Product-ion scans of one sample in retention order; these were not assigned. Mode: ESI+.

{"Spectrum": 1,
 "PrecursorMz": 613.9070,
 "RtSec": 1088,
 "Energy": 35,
 "mz": [267.162,357.113,543.006,569.014,573.017],
 "abundance": [62.2,70.4,47.9,100.0,62.3]}

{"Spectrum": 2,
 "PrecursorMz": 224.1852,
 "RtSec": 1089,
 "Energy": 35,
 "mz": [178.148,182.890,200.804,207.027,207.953,210.057],
 "abundance": [3.5,69.0,7.5,100.0,45.9,3.6]}

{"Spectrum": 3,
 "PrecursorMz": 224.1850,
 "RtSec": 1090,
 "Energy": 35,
 "mz": [177.862,182.877,200.817,205.905,207.066,208.111],
 "abundance": [10.5,50.2,4.7,5.1,100.0,29.2]}

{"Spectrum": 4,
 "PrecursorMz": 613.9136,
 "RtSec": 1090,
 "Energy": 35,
 "mz": [569.094,578.114],
 "abundance": [100.0,84.8]}

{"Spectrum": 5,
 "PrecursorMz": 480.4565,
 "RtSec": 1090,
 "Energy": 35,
 "mz": [381.837,398.711,401.131,431.698,433.345,435.963,440.071,462.434,463.138,464.939],
 "abundance": [81.0,95.9,52.7,57.0,56.6,49.6,37.1,100.0,36.9,56.3]}

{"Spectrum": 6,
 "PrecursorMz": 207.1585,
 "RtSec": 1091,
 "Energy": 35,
 "mz": [88.927,100.891,107.065,132.947,145.040,151.012,161.112,189.166,191.105],
 "abundance": [26.5,2.6,2.6,52.9,31.9,100.0,2.6,14.0,2.6]}

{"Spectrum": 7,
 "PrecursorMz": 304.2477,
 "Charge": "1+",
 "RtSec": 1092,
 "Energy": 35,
 "mz": [199.236,228.914,240.987,245.096,258.296,262.830,280.721,286.222,286.937],
 "abundance": [6.3,2.0,2.5,3.5,3.8,10.5,3.2,31.7,100.0]}

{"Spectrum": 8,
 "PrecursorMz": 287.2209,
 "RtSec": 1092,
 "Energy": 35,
 "mz": [111.001,124.922,149.059,150.905,161.067,163.095,174.834,187.166,189.033,191.160,199.131,203.020,223.077,225.144,240.911,243.143,245.240,245.985,269.228,271.031,271.963,273.157],
 "abundance": [6.8,13.4,5.4,9.2,18.8,5.4,30.9,5.7,9.3,17.5,28.2,6.3,13.4,6.6,15.5,8.1,45.4,7.8,100.0,13.8,6.7,5.1]}

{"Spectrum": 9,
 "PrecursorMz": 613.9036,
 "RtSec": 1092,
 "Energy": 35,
 "mz": [223.796,355.225,357.231,537.043,567.446,577.948,597.272,604.485],
 "abundance": [44.7,50.7,100.0,85.9,84.0,38.5,92.5,83.3]}

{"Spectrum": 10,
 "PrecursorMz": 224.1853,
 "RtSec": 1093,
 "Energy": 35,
 "mz": [178.058,182.862,200.891,205.886,207.044,208.057,209.855],
 "abundance": [3.2,66.4,5.0,6.2,100.0,42.0,4.6]}

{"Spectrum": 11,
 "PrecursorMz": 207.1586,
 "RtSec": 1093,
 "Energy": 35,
 "mz": [89.038,106.960,132.981,144.997,150.990,161.128,166.004,189.071,191.017],
 "abundance": [22.8,2.6,54.0,28.8,100.0,2.7,2.2,9.8,4.4]}

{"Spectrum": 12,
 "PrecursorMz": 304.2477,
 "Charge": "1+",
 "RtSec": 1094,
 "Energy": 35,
 "mz": [199.017,223.927,262.841,286.274,286.973,290.057],
 "abundance": [19.2,2.2,10.3,53.5,100.0,2.3]}

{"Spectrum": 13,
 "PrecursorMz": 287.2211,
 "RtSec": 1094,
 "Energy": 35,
 "mz": [110.857,124.853,161.049,162.929,171.104,175.009,175.796,177.036,187.040,199.116,211.107,213.124,222.967,225.028,243.162,243.772,245.859,258.920,268.194,269.167,270.977,271.969],
 "abundance": [11.7,15.4,14.5,13.5,7.4,21.6,7.6,10.4,24.4,42.2,7.0,10.6,18.6,59.2,7.7,7.7,20.9,13.3,7.1,100.0,16.0,7.0]}

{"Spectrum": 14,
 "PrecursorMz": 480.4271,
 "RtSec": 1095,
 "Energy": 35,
 "mz": [222.882,237.141,267.109,288.130,372.954,421.818,432.938,434.023,462.816],
 "abundance": [39.2,20.1,100.0,18.0,22.0,33.7,57.0,25.4,24.0]}

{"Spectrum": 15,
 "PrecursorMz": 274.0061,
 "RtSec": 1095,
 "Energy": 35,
 "mz": [104.915,108.906,135.965,157.048,163.100,185.013,189.145,203.116,204.158,213.148,213.970,214.950,216.207,217.255,218.196,223.227,246.949,250.927,255.095,256.082,258.234,264.772],
 "abundance": [15.6,19.8,12.6,38.7,94.7,19.2,62.6,60.4,51.2,14.1,22.4,63.2,27.3,71.2,31.3,12.0,28.0,11.3,81.1,100.0,33.3,26.9]}

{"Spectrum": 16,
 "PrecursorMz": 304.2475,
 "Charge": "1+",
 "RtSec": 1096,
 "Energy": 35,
 "mz": [110.968,199.089,227.025,259.032,262.877,286.160,286.900],
 "abundance": [3.9,12.5,2.0,5.4,26.4,26.5,100.0]}

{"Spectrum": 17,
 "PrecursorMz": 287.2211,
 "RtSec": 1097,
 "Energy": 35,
 "mz": [109.128,123.017,124.840,151.193,159.019,160.870,174.878,176.179,189.071,198.896,201.046,213.011,217.208,222.902,225.036,227.120,245.739,259.224,269.311,270.069,270.890,279.693],
 "abundance": [7.0,36.7,6.7,7.3,6.9,11.9,47.1,8.2,7.1,7.4,15.2,21.8,20.3,8.2,78.4,14.7,25.2,17.4,100.0,10.9,20.9,8.1]}

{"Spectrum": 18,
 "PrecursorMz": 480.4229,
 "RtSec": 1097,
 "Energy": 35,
 "mz": [195.125,198.216,360.223,388.074,417.304,421.339,462.104,462.888,463.751],
 "abundance": [13.3,23.0,10.7,15.9,17.2,100.0,82.1,71.2,26.4]}

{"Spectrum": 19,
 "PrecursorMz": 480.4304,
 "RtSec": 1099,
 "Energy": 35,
 "mz": [176.981,306.236,345.062,382.868,406.751,421.050,438.223,439.058,440.006,461.917,462.774],
 "abundance": [20.0,95.9,34.3,59.3,36.2,34.2,30.9,100.0,62.6,50.4,41.3]}

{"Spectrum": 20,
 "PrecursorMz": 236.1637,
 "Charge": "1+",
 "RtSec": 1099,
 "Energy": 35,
 "mz": [150.989,165.953,221.088],
 "abundance": [8.0,100.0,3.6]}

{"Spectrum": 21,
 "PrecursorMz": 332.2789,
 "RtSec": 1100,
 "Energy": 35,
 "mz": [138.936,163.842,198.121,203.211,256.219,258.010,271.940,273.013,276.165,285.843,289.986,290.981,291.810,295.093,296.237,297.370,305.914,313.904,315.197,317.200],
 "abundance": [4.0,6.5,2.6,5.4,5.7,13.0,16.3,9.4,6.2,10.9,9.7,18.5,7.6,9.4,2.9,14.0,14.8,100.0,31.3,7.6]}

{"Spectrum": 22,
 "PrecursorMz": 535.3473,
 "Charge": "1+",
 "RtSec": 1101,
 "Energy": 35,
 "mz": [267.058,281.034,519.319],
 "abundance": [6.6,30.7,100.0]}

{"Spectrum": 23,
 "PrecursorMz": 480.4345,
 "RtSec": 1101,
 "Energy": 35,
 "mz": [337.184,381.727,441.475,462.958],
 "abundance": [79.0,87.9,97.9,100.0]}

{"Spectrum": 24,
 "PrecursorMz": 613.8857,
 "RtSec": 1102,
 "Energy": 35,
 "mz": [302.995,340.988,358.063,593.666,597.045],
 "abundance": [58.9,55.1,48.7,55.6,100.0]}

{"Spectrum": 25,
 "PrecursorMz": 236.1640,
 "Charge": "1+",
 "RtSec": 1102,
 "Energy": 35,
 "mz": [151.030,166.032,221.209],
 "abundance": [8.7,100.0,3.8]}

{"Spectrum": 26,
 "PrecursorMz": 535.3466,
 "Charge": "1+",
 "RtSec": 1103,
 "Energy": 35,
 "mz": [265.206,267.005,281.072,519.310],
 "abundance": [2.6,8.6,37.3,100.0]}

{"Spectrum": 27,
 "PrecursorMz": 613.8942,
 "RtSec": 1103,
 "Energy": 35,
 "mz": [281.227,289.078,389.319,555.223,574.627],
 "abundance": [70.8,53.5,55.9,100.0,69.6]}

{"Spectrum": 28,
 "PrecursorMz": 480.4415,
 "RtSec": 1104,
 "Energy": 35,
 "mz": [358.888,400.960,421.156,438.409,439.203,455.188,461.772],
 "abundance": [23.1,100.0,63.0,75.4,62.5,93.0,69.9]}

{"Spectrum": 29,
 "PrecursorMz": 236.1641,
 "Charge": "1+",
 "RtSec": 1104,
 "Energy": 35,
 "mz": [151.044,166.018,221.064],
 "abundance": [7.3,100.0,2.9]}

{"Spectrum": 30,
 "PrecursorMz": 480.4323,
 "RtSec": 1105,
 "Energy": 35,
 "mz": [219.278,381.841,421.824,442.429,453.881,462.798],
 "abundance": [22.0,20.5,20.7,32.0,27.4,100.0]}

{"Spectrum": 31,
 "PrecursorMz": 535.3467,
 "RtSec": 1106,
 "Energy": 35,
 "mz": [267.111,281.060,297.930,298.711,489.109,493.790,518.595,519.352],
 "abundance": [14.5,40.0,2.4,5.4,2.6,2.3,5.3,100.0]}

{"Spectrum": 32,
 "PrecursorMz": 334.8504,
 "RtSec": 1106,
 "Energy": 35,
 "mz": [110.888,148.950,165.942,199.097,204.899,209.164,225.231,236.987,241.022,253.211,254.988,283.041,288.042,290.957,293.944,299.163,302.820,306.195,314.041,315.947,317.113,319.965],
 "abundance": [7.7,13.0,7.7,27.1,21.9,22.7,17.4,13.0,15.9,9.2,13.0,10.7,27.0,19.1,40.4,30.8,18.2,13.7,13.7,28.5,100.0,16.5]}

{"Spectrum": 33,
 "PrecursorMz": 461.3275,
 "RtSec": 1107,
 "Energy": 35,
 "mz": [176.852,190.988,192.996,207.003,208.936,224.945,389.072,419.989,443.065],
 "abundance": [3.2,19.2,100.0,98.4,25.6,11.1,2.7,2.5,6.1]}

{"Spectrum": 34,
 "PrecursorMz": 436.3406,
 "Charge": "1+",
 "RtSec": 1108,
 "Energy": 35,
 "mz": [148.964,260.837,278.996,391.219],
 "abundance": [4.0,2.0,2.1,100.0]}

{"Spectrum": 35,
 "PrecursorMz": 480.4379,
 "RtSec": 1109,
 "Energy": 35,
 "mz": [421.398,433.721,435.906,438.774,441.976,453.892,457.295,462.015,463.422,470.851],
 "abundance": [28.1,59.3,23.1,19.1,33.7,59.4,47.4,100.0,82.7,39.4]}

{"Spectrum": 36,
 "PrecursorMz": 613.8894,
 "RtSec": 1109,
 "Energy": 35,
 "mz": [554.688,567.954,578.170,596.054,597.404],
 "abundance": [20.6,100.0,29.4,98.7,35.1]}

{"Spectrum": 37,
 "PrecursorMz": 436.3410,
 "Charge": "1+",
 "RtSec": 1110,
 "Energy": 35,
 "mz": [148.853,390.985,395.123],
 "abundance": [3.1,100.0,2.1]}

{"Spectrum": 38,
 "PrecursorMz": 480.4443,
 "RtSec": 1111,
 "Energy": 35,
 "mz": [310.322,402.767,438.202,438.847,443.651,461.857,462.882,466.978],
 "abundance": [45.5,25.5,80.3,42.3,30.6,17.4,100.0,24.5]}

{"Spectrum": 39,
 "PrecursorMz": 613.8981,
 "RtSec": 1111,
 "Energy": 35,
 "mz": [515.917,572.767,595.208,596.041],
 "abundance": [33.1,100.0,44.2,34.9]}

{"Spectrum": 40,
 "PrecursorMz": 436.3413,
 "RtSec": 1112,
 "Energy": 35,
 "mz": [149.003,279.124,390.385,391.141],
 "abundance": [5.0,2.2,21.7,100.0]}

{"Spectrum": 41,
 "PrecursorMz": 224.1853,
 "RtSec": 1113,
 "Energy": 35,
 "mz": [153.974,177.978,182.976,200.858,204.197,207.088,208.037,210.019],
 "abundance": [2.3,8.0,54.8,3.8,2.4,100.0,39.7,6.4]}

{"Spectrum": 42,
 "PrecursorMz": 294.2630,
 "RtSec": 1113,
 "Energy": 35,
 "mz": [173.050,249.018,253.029,276.075,277.062],
 "abundance": [2.0,100.0,3.1,4.5,3.9]}

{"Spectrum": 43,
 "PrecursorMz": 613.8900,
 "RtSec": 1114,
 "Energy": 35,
 "mz": [357.419,522.456,575.577,597.559],
 "abundance": [37.6,28.4,49.6,100.0]}

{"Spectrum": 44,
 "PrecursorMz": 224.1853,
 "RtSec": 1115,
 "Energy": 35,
 "mz": [174.177,177.906,182.845,206.048,207.079,207.985,210.102],
 "abundance": [2.9,7.2,80.1,8.3,100.0,63.2,4.0]}

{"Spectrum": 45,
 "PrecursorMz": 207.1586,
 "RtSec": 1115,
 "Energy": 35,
 "mz": [88.968,100.914,106.931,133.004,145.080,150.961,161.138,189.139,191.040],
 "abundance": [19.0,2.8,3.9,59.0,39.8,100.0,2.1,8.0,5.7]}

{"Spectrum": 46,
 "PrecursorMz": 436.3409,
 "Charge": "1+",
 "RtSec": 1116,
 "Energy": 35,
 "mz": [280.310,391.204,392.071,400.807,418.997],
 "abundance": [2.0,19.1,100.0,3.6,3.1]}

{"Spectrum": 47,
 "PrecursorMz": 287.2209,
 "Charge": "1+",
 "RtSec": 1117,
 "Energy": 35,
 "mz": [109.093,110.883,122.988,147.124,149.010,157.039,161.002,171.142,174.944,184.890,189.105,199.040,223.024,225.052,227.183,232.032,241.136,243.198,245.967,269.157,270.171,270.983],
 "abundance": [8.4,28.1,8.9,7.5,16.5,13.7,13.1,7.1,50.8,8.6,20.4,36.2,36.9,37.0,15.9,7.9,12.8,9.4,8.9,100.0,21.6,47.1]}

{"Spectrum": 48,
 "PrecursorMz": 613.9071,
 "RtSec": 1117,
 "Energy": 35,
 "mz": [288.986,297.072,576.827,596.047,597.146],
 "abundance": [33.6,26.2,21.2,100.0,28.6]}

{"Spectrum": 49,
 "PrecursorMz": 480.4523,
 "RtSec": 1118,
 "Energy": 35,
 "mz": [255.850,349.294,399.954,420.817,433.999,435.006,441.529,461.867,463.146],
 "abundance": [17.2,14.8,20.7,20.6,11.3,26.7,27.7,27.2,100.0]}

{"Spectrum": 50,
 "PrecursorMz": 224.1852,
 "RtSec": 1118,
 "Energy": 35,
 "mz": [177.958,182.932,200.849,206.005,207.074,208.004,209.995],
 "abundance": [7.0,57.8,3.3,6.3,100.0,52.6,2.7]}

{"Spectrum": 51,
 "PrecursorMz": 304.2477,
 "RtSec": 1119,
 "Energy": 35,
 "mz": [199.044,245.088,259.149,262.914,276.087,286.142,286.922],
 "abundance": [13.5,4.8,2.5,12.2,2.4,32.1,100.0]}

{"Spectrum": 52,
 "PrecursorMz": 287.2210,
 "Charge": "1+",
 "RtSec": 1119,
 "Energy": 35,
 "mz": [92.917,133.058,161.000,174.939,187.106,188.912,197.117,199.142,205.101,213.101,217.096,222.871,225.060,229.147,230.916,242.891,245.161,251.134,259.000,269.087,269.897,270.835],
 "abundance": [10.9,19.2,13.2,98.6,18.0,22.3,11.6,21.6,12.7,9.1,27.4,16.3,37.0,10.3,8.0,17.5,9.1,12.0,14.8,100.0,15.0,44.9]}

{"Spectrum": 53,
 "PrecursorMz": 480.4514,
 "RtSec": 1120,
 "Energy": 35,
 "mz": [297.078,388.993,417.021,433.670,434.446,436.653,438.742,461.872,462.941],
 "abundance": [54.2,92.1,36.6,100.0,41.5,22.7,19.6,73.2,17.9]}

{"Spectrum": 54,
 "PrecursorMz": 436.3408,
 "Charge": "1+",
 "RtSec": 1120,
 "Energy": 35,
 "mz": [363.015,391.905,408.864,418.828,419.465],
 "abundance": [2.3,100.0,4.9,10.4,2.5]}

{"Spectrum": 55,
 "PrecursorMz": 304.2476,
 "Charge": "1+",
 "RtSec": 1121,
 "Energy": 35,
 "mz": [199.158,245.094,257.834,262.812,280.872,286.206,286.883,292.110],
 "abundance": [12.0,2.5,3.6,12.5,2.5,31.2,100.0,3.6]}

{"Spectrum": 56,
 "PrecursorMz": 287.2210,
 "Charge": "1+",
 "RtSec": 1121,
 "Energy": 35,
 "mz": [111.002,124.970,161.057,162.990,175.144,177.079,187.137,188.945,191.194,199.113,202.821,207.123,223.080,225.042,240.986,242.112,246.015,252.227,268.999,270.112,271.020,272.170],
 "abundance": [29.0,34.2,18.0,25.4,45.8,37.0,19.7,17.2,21.8,34.4,16.6,15.9,17.8,27.1,29.7,15.4,28.6,17.3,100.0,30.2,32.6,21.0]}

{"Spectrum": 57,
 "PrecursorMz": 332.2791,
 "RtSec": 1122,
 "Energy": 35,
 "mz": [172.011,178.131,198.183,253.918,256.048,260.117,265.063,270.234,273.074,290.120,296.957,313.830,316.831,327.785],
 "abundance": [3.3,3.0,3.3,15.9,4.2,6.0,9.1,4.2,9.0,19.9,36.0,100.0,4.2,5.4]}

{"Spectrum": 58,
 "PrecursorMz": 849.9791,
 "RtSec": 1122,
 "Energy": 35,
 "mz": [797.210,804.801],
 "abundance": [100.0,71.3]}

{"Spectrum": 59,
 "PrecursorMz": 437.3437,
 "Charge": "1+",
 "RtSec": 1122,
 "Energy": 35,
 "mz": [149.116,279.115,340.034,346.931,391.407,392.184,396.041,418.993],
 "abundance": [6.1,2.4,2.4,2.9,39.3,100.0,4.8,9.0]}

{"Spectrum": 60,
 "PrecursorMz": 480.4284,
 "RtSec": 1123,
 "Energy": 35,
 "mz": [215.008,283.291,380.070,381.806,393.384,400.174,406.724,434.012,435.404,439.938,461.857,463.168,474.709],
 "abundance": [47.9,51.9,36.5,36.2,100.0,41.0,34.3,21.1,48.0,40.8,51.8,58.6,54.1]}

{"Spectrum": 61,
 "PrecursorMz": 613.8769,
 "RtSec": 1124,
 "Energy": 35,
 "mz": [356.893,515.858,597.265],
 "abundance": [24.0,23.3,100.0]}

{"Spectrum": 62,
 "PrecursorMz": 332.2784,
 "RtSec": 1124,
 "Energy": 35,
 "mz": [116.081,172.043,176.892,230.044,256.093,259.942,273.080,287.188,287.996,289.303,290.894,309.842,314.093,314.961],
 "abundance": [7.7,8.0,8.0,3.1,5.4,6.1,16.3,11.0,4.7,4.5,24.2,8.2,100.0,13.5]}

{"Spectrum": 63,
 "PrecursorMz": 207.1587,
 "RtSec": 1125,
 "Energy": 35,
 "mz": [88.967,119.043,133.061,144.944,151.056,165.897,179.060,189.095,191.072],
 "abundance": [25.2,2.1,49.1,27.5,100.0,2.9,2.3,12.9,6.7]}

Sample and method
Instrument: LTQ-FT (Thermo Fisher Scientific)
Sample: blank or medium control
Dataset: LC-MS analysis of parsley
